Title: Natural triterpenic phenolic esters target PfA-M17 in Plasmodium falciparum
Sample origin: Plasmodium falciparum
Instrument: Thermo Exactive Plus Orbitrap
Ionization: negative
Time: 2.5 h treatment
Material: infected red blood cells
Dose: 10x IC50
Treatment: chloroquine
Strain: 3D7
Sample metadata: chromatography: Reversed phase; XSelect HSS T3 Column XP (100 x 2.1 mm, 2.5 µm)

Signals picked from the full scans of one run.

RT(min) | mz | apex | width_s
0.15 | 217.002 | 2.7e6 | 18
0.16 | 96.969 | 1.2e6 | 5
0.16 | 116.928 | 7.2e5 | 5
0.25 | 96.969 | 1.1e6 | 6
0.28 | 116.928 | 7.8e5 | 4
0.33 | 155.001 | 7.9e5 | 7
0.34 | 96.969 | 1.2e6 | 8
0.39 | 116.928 | 8.3e5 | 8
0.41 | 116.928 | 8.1e5 | 4
0.42 | 96.969 | 1.1e6 | 3
0.44 | 217.002 | 2.6e6 | 24
0.59 | 141.016 | 4.8e6 | 3
0.61 | 116.928 | 9.9e5 | 13
0.75 | 155.001 | 8.4e5 | 25
0.76 | 96.969 | 1.1e6 | 10
0.76 | 116.928 | 1.1e6 | 9
0.81 | 236.991 | 1.0e6 | 4
0.81 | 176.980 | 7.0e5 | 4
0.82 | 202.026 | 4.3e6 | 2
0.82 | 343.036 | 4.1e6 | 3
0.83 | 425.039 | 5.9e5 | 4
0.84 | 284.028 | 5.7e5 | 4
0.84 | 507.041 | 4.8e5 | 3
0.85 | 365.030 | 3.3e6 | 7
0.85 | 156.990 | 8.9e5 | 2
0.86 | 447.033 | 2.7e6 | 7
0.86 | 529.035 | 8.3e5 | 5
0.87 | 142.019 | 3.6e6 | 2
0.87 | 169.047 | 7.4e5 | 3
0.87 | 611.038 | 4.4e5 | 7
0.88 | 224.022 | 2.4e6 | 3
0.88 | 141.013 | 6.7e5 | 5
0.94 | 119.034 | 4.5e5 | 50
0.98 | 169.047 | 8.6e5 | 7
1.00 | 140.970 | 5.1e5 | 5
1.01 | 169.047 | 1.0e6 | 5
1.01 | 141.028 | 6.4e5 | 3
1.02 | 141.004 | 5.6e5 | 3
1.04 | 119.034 | 4.3e5 | 7
1.11 | 201.024 | 1.8e6 | 7
1.11 | 223.013 | 4.7e5 | 12
1.13 | 227.100 | 5.3e5 | 11
1.14 | 463.007 | 6.5e5 | 23
1.15 | 141.028 | 1.2e6 | 2
1.16 | 381.004 | 5.2e5 | 21
1.16 | 387.037 | 4.4e5 | 6
1.17 | 140.998 | 7.0e5 | 11
1.18 | 140.970 | 1.2e6 | 3
1.19 | 650.010 | 1.5e6 | 11
1.19 | 723.022 | 6.6e5 | 14
1.19 | 140.778 | 5.2e5 | 6
1.20 | 715.035 | 4.8e6 | 15
1.20 | 797.038 | 1.5e6 | 22
1.20 | 227.100 | 8.6e5 | 8
1.20 | 145.097 | 7.9e5 | 11
1.20 | 764.023 | 7.4e5 | 13
1.21 | 731.009 | 4.6e6 | 12
1.21 | 223.014 | 1.1e6 | 5
1.21 | 223.023 | 9.2e5 | 10
1.21 | 305.029 | 8.2e5 | 10
1.21 | 387.011 | 4.7e5 | 9
1.22 | 169.047 | 1.9e6 | 12
1.22 | 486.998 | 1.0e6 | 9
1.23 | 140.970 | 1.2e6 | 5
1.23 | 141.034 | 1.0e6 | 6
1.23 | 141.006 | 8.7e5 | 4
1.23 | 140.778 | 7.6e5 | 5
1.23 | 772.010 | 6.7e5 | 12
1.23 | 127.001 | 6.1e5 | 7
1.23 | 651.005 | 5.7e5 | 9
1.24 | 500.975 | 3.5e6 | 9
1.24 | 154.061 | 2.6e6 | 2
1.24 | 716.039 | 1.0e6 | 17
1.24 | 141.012 | 1.0e6 | 9
1.24 | 141.063 | 7.8e5 | 3
1.24 | 680.954 | 5.7e5 | 9
1.24 | 598.952 | 5.0e5 | 7
1.24 | 155.032 | 4.3e5 | 9
1.25 | 141.014 | 4.2e6 | 4
1.25 | 418.972 | 3.8e6 | 8
1.25 | 141.019 | 3.4e6 | 3
1.25 | 582.978 | 3.3e6 | 10
1.25 | 336.969 | 2.9e6 | 6
1.25 | 664.980 | 2.9e6 | 9
1.25 | 552.033 | 2.8e6 | 12
1.25 | 746.983 | 1.8e6 | 10
1.25 | 173.103 | 1.7e6 | 3
1.25 | 251.050 | 4.8e5 | 10
1.25 | 254.967 | 4.7e5 | 9
1.25 | 779.997 | 4.6e5 | 10
1.25 | 762.956 | 4.5e5 | 10
1.26 | 141.020 | 1.4e6 | 5
1.26 | 141.062 | 1.2e6 | 8
1.26 | 141.022 | 7.0e5 | 5
1.26 | 145.061 | 5.5e5 | 2
1.26 | 141.008 | 5.3e5 | 4
1.27 | 102.056 | 4.2e6 | 3
1.27 | 266.061 | 2.2e6 | 3
1.27 | 348.064 | 1.7e6 | 3
1.27 | 141.004 | 1.6e6 | 3
1.27 | 430.066 | 1.2e6 | 3
1.27 | 512.069 | 7.1e5 | 3
1.27 | 594.072 | 5.4e5 | 3
1.27 | 364.038 | 4.6e5 | 3
1.27 | 200.032 | 4.4e5 | 3
1.28 | 173.103 | 2.5e6 | 2
1.28 | 88.040 | 1.4e6 | 2
1.28 | 255.106 | 1.0e6 | 4
1.28 | 318.067 | 1.0e6 | 3
1.28 | 400.070 | 4.4e5 | 3
1.29 | 213.048 | 4.0e6 | 2
1.29 | 156.027 | 3.2e6 | 2
1.29 | 104.035 | 2.9e6 | 2
1.29 | 201.024 | 2.1e6 | 8
1.29 | 309.067 | 1.6e6 | 2
1.29 | 252.045 | 1.3e6 | 2
1.29 | 295.051 | 1.1e6 | 2
1.29 | 334.048 | 1.1e6 | 2
1.29 | 483.098 | 9.9e5 | 2
1.29 | 391.069 | 9.0e5 | 2
1.29 | 238.030 | 8.1e5 | 3
1.29 | 320.032 | 7.6e5 | 2
1.29 | 350.043 | 7.2e5 | 3
1.29 | 377.054 | 6.5e5 | 2
1.29 | 217.002 | 6.4e5 | 3
1.29 | 416.051 | 5.0e5 | 2
1.30 | 321.079 | 3.5e6 | 2
1.30 | 401.096 | 2.7e6 | 2
1.30 | 263.096 | 2.0e6 | 2
1.30 | 200.053 | 1.8e6 | 2
1.30 | 155.001 | 1.5e6 | 2
1.30 | 335.067 | 1.1e6 | 3
1.30 | 282.118 | 9.5e5 | 2
1.30 | 242.074 | 6.6e5 | 2
1.30 | 272.085 | 6.5e5 | 2
1.30 | 403.082 | 5.2e5 | 3
1.30 | 212.053 | 5.1e5 | 2
1.30 | 132.049 | 4.9e5 | 2
1.30 | 215.064 | 4.5e5 | 2
1.31 | 311.108 | 4.0e6 | 3
1.31 | 89.024 | 3.0e6 | 2
1.31 | 161.045 | 2.7e6 | 2
1.31 | 254.087 | 2.5e6 | 2
1.31 | 405.141 | 2.4e6 | 3
1.31 | 348.119 | 1.8e6 | 2
1.31 | 113.035 | 1.8e6 | 3
1.31 | 334.124 | 1.8e6 | 2
1.31 | 113.024 | 1.7e6 | 2
1.31 | 127.051 | 1.5e6 | 3
1.31 | 364.114 | 1.5e6 | 2
1.31 | 391.125 | 1.1e6 | 2
1.31 | 214.048 | 8.5e5 | 4
1.31 | 128.035 | 6.7e5 | 4
1.31 | 334.104 | 6.7e5 | 2
1.31 | 205.082 | 5.3e5 | 3
1.31 | 269.086 | 5.1e5 | 3
1.31 | 316.115 | 5.0e5 | 6
1.31 | 114.019 | 4.7e5 | 4
1.32 | 119.034 | 2.5e6 | 3
1.32 | 392.159 | 7.7e5 | 2
1.32 | 310.113 | 7.5e5 | 8
1.32 | 378.130 | 6.8e5 | 3
1.33 | 130.050 | 4.5e6 | 6
1.33 | 369.143 | 2.6e6 | 5
1.33 | 333.078 | 1.3e6 | 4
1.33 | 735.267 | 8.5e5 | 5
1.33 | 185.092 | 5.8e5 | 5
1.34 | 101.024 | 1.3e6 | 2
1.34 | 417.166 | 6.0e5 | 5
1.34 | 507.184 | 5.9e5 | 5
1.34 | 215.103 | 4.5e5 | 8
1.35 | 89.024 | 3.9e6 | 3
1.35 | 238.088 | 2.0e6 | 9
1.35 | 713.286 | 1.4e6 | 5
1.35 | 419.168 | 5.9e5 | 9
1.35 | 215.032 | 5.3e5 | 4
1.36 | 161.045 | 3.4e6 | 3
1.36 | 143.034 | 2.2e6 | 2
1.36 | 113.024 | 2.2e6 | 3
1.36 | 238.091 | 1.6e6 | 13
1.36 | 236.571 | 4.6e5 | 5
1.37 | 119.034 | 3.2e6 | 7
1.37 | 168.042 | 2.2e6 | 2
1.37 | 359.118 | 1.2e6 | 7
1.37 | 236.991 | 7.4e5 | 2
1.37 | 237.192 | 7.3e5 | 8
1.38 | 89.024 | 4.0e6 | 2
1.38 | 104.035 | 1.7e6 | 10
1.38 | 101.024 | 1.6e6 | 5
1.38 | 477.174 | 1.3e6 | 7
1.38 | 149.045 | 6.8e5 | 17
1.38 | 447.163 | 4.8e5 | 7
1.38 | 161.045 | 3.3e6 | 7
1.38 | 131.034 | 7.8e5 | 6
1.38 | 237.100 | 6.6e5 | 9
1.39 | 130.050 | 2.0e6 | 9
1.39 | 143.034 | 1.9e6 | 9
1.39 | 658.253 | 1.2e6 | 7
1.39 | 130.061 | 9.3e5 | 2
1.39 | 600.218 | 6.5e5 | 8
1.39 | 237.118 | 4.3e5 | 4
1.40 | 88.040 | 2.6e6 | 5
1.40 | 237.064 | 7.3e5 | 3
1.40 | 310.124 | 6.9e5 | 6
1.40 | 379.112 | 5.4e5 | 8
1.40 | 616.206 | 4.6e5 | 7
1.41 | 368.159 | 5.7e5 | 5
1.43 | 378.109 | 4.8e6 | 9
1.43 | 320.074 | 3.2e6 | 10
1.43 | 422.141 | 1.6e6 | 9
1.43 | 328.126 | 5.0e5 | 9
1.43 | 313.127 | 4.6e5 | 6
1.44 | 561.174 | 5.5e5 | 9
1.45 | 297.121 | 6.9e5 | 7
1.46 | 425.144 | 7.7e5 | 13
1.46 | 458.179 | 6.7e5 | 9
1.47 | 323.076 | 2.0e6 | 13
1.47 | 272.089 | 9.0e5 | 13
1.47 | 281.029 | 8.3e5 | 13
1.47 | 387.143 | 4.6e5 | 6
1.50 | 215.032 | 1.0e6 | 13
1.51 | 294.118 | 1.8e6 | 9
1.53 | 217.118 | 8.3e5 | 8
1.53 | 154.061 | 6.3e5 | 17
1.54 | 400.091 | 5.8e5 | 15
1.57 | 196.058 | 4.7e5 | 8
1.58 | 401.096 | 4.5e5 | 9
1.59 | 116.071 | 1.2e6 | 2
1.59 | 324.081 | 1.1e6 | 11
1.60 | 222.014 | 1.6e6 | 12
1.65 | 296.134 | 4.0e6 | 6
1.66 | 299.136 | 2.1e6 | 6
1.67 | 255.131 | 3.5e6 | 5
1.67 | 117.074 | 1.7e6 | 5
1.67 | 376.151 | 8.0e5 | 7
1.67 | 279.071 | 6.5e5 | 6
1.68 | 280.076 | 1.1e6 | 9
1.68 | 214.048 | 5.8e5 | 8
1.69 | 128.071 | 1.3e6 | 2
1.70 | 87.045 | 4.2e6 | 3
1.70 | 211.000 | 1.4e6 | 10
1.71 | 271.021 | 9.8e5 | 10
1.71 | 116.928 | 6.1e5 | 12
1.72 | 87.045 | 4.7e6 | 5
1.74 | 87.045 | 4.5e6 | 4
1.76 | 210.074 | 1.5e6 | 7
1.80 | 497.185 | 9.9e5 | 8
1.81 | 96.969 | 6.3e5 | 21
1.81 | 187.108 | 5.1e5 | 7
1.84 | 87.045 | 4.7e6 | 3
1.84 | 116.071 | 1.8e6 | 4
1.86 | 173.092 | 1.2e6 | 7
1.88 | 96.969 | 7.1e5 | 4
1.89 | 87.045 | 4.6e6 | 2
1.90 | 156.990 | 2.0e6 | 26
1.94 | 223.019 | 3.6e6 | 30
1.94 | 168.066 | 3.0e6 | 7
1.94 | 156.990 | 2.2e6 | 3
1.95 | 305.022 | 1.3e6 | 19
1.96 | 201.025 | 4.7e5 | 22
1.97 | 156.990 | 2.0e6 | 2
1.98 | 148.043 | 4.6e6 | 2
2.00 | 156.990 | 1.8e6 | 11
2.02 | 87.045 | 4.4e6 | 5
2.04 | 96.969 | 7.3e5 | 5
2.05 | 319.075 | 2.0e6 | 5
2.05 | 297.093 | 9.1e5 | 5
2.05 | 246.020 | 6.4e5 | 8
2.06 | 116.928 | 1.1e6 | 27
2.06 | 312.049 | 9.7e5 | 10
2.09 | 96.969 | 6.8e5 | 3
2.10 | 244.129 | 5.8e5 | 8
2.13 | 87.045 | 4.8e6 | 4
2.14 | 96.969 | 7.4e5 | 3
2.15 | 149.046 | 6.9e5 | 5
2.15 | 201.025 | 4.6e5 | 30
2.17 | 87.045 | 4.4e6 | 3
2.20 | 87.045 | 4.8e6 | 3
2.21 | 388.119 | 6.7e5 | 23
2.26 | 87.045 | 4.8e6 | 5
2.28 | 96.969 | 7.0e5 | 3
2.29 | 156.990 | 1.6e6 | 7
2.29 | 116.928 | 1.3e6 | 5
2.30 | 132.012 | 8.6e5 | 4
2.30 | 214.015 | 5.9e5 | 4
2.32 | 253.085 | 3.3e6 | 5
2.32 | 335.088 | 5.1e5 | 5
2.34 | 96.969 | 7.8e5 | 8
2.35 | 156.990 | 1.6e6 | 12
2.35 | 409.098 | 1.1e6 | 23
2.43 | 96.969 | 7.5e5 | 6
2.44 | 87.045 | 4.7e6 | 2
2.45 | 130.087 | 1.3e6 | 2
2.46 | 217.002 | 1.3e6 | 47
2.50 | 116.928 | 1.4e6 | 5
2.50 | 226.074 | 4.4e5 | 2
2.51 | 87.045 | 4.5e6 | 4
2.51 | 294.092 | 8.7e5 | 16
2.52 | 116.928 | 1.4e6 | 10
2.52 | 228.063 | 7.1e5 | 20
2.53 | 226.074 | 1.0e6 | 2
2.53 | 365.165 | 5.2e5 | 10
2.53 | 500.234 | 4.9e5 | 7
2.55 | 436.238 | 7.3e5 | 6
2.55 | 310.149 | 5.8e5 | 8
2.55 | 299.136 | 5.2e5 | 7
2.56 | 261.181 | 2.1e6 | 5
2.56 | 226.074 | 1.1e6 | 2
2.57 | 188.045 | 4.8e5 | 11
2.59 | 130.084 | 1.2e6 | 2
2.60 | 87.045 | 3.8e6 | 3
2.71 | 87.045 | 4.4e6 | 5
2.71 | 116.928 | 1.2e6 | 4
2.71 | 333.048 | 1.0e6 | 6
2.71 | 174.956 | 7.0e5 | 10
2.73 | 150.041 | 1.1e6 | 6
2.73 | 180.066 | 1.0e6 | 2
2.76 | 436.238 | 6.1e5 | 5
2.76 | 299.136 | 4.7e5 | 5
2.77 | 261.181 | 3.8e6 | 6
2.77 | 226.074 | 1.2e6 | 6
2.77 | 310.149 | 4.9e5 | 9
2.78 | 231.134 | 8.5e5 | 5
2.79 | 130.083 | 5.5e5 | 6
2.80 | 333.142 | 2.5e6 | 8
2.80 | 174.956 | 7.2e5 | 29
2.81 | 87.045 | 4.4e6 | 13
2.81 | 311.160 | 2.8e6 | 7
2.81 | 96.969 | 7.4e5 | 14
2.82 | 203.066 | 1.3e6 | 5
2.84 | 383.121 | 4.1e6 | 6
2.84 | 361.139 | 3.3e6 | 6
2.84 | 399.094 | 5.3e5 | 6
2.84 | 150.041 | 4.6e5 | 4
2.85 | 203.066 | 1.5e6 | 6
2.85 | 276.053 | 7.4e5 | 9
2.85 | 278.042 | 4.5e5 | 9
2.89 | 262.068 | 2.2e6 | 9
2.91 | 135.031 | 1.2e6 | 2
2.96 | 116.928 | 1.5e6 | 5
2.97 | 92.025 | 5.1e5 | 3
2.98 | 316.104 | 6.3e5 | 7
3.01 | 217.033 | 2.2e6 | 10
3.01 | 293.050 | 1.0e6 | 6
3.01 | 92.025 | 6.2e5 | 5
3.02 | 136.034 | 1.4e6 | 5
3.03 | 253.085 | 2.2e6 | 4
3.05 | 217.082 | 5.5e5 | 10
3.08 | 253.085 | 2.9e6 | 6
3.09 | 116.928 | 1.5e6 | 7
3.09 | 233.077 | 7.5e5 | 9
3.10 | 217.002 | 1.5e6 | 20
3.10 | 96.969 | 7.4e5 | 8
3.10 | 155.001 | 6.2e5 | 23
3.10 | 201.025 | 5.0e5 | 20
3.11 | 116.928 | 1.5e6 | 2
3.11 | 146.045 | 5.4e5 | 2
3.13 | 223.019 | 9.7e5 | 19
3.13 | 260.087 | 5.6e5 | 10
3.14 | 146.045 | 3.4e6 | 2
3.15 | 116.928 | 1.5e6 | 3
3.15 | 246.072 | 8.3e5 | 9
3.16 | 134.047 | 1.2e6 | 4
3.17 | 128.035 | 8.2e5 | 2
3.18 | 219.061 | 1.8e6 | 11
3.19 | 250.030 | 5.5e5 | 5
3.20 | 160.935 | 5.1e5 | 13
3.21 | 228.048 | 2.5e6 | 8
3.21 | 375.150 | 5.7e5 | 14
3.22 | 116.928 | 1.7e6 | 6
3.22 | 168.027 | 1.1e6 | 5
3.22 | 135.031 | 7.6e5 | 4
3.22 | 102.056 | 7.3e5 | 4
3.25 | 337.061 | 8.2e5 | 13
3.25 | 146.057 | 4.5e5 | 2
3.29 | 146.042 | 2.0e6 | 2
3.29 | 146.093 | 6.4e5 | 3
3.29 | 484.114 | 4.5e5 | 14
3.30 | 316.083 | 1.0e6 | 24
3.30 | 331.053 | 6.2e5 | 24
3.31 | 228.048 | 1.0e6 | 6
3.33 | 87.045 | 3.7e6 | 3
3.33 | 244.021 | 9.5e5 | 17
3.35 | 146.042 | 2.6e6 | 4
3.35 | 146.032 | 9.8e5 | 7
3.35 | 146.057 | 6.5e5 | 5
3.35 | 146.054 | 4.9e5 | 11
3.36 | 146.093 | 1.2e6 | 5
3.36 | 146.064 | 4.8e5 | 5
3.38 | 116.928 | 1.3e6 | 2
3.39 | 145.794 | 5.9e5 | 6
3.39 | 146.070 | 4.3e5 | 3
3.40 | 116.928 | 1.2e6 | 2
3.41 | 87.045 | 4.3e6 | 5
3.42 | 102.056 | 3.5e6 | 9
3.42 | 373.207 | 2.0e6 | 9
3.43 | 116.928 | 1.2e6 | 3
3.45 | 294.101 | 1.4e6 | 13
3.46 | 102.056 | 3.4e6 | 3
3.47 | 87.045 | 4.6e6 | 7
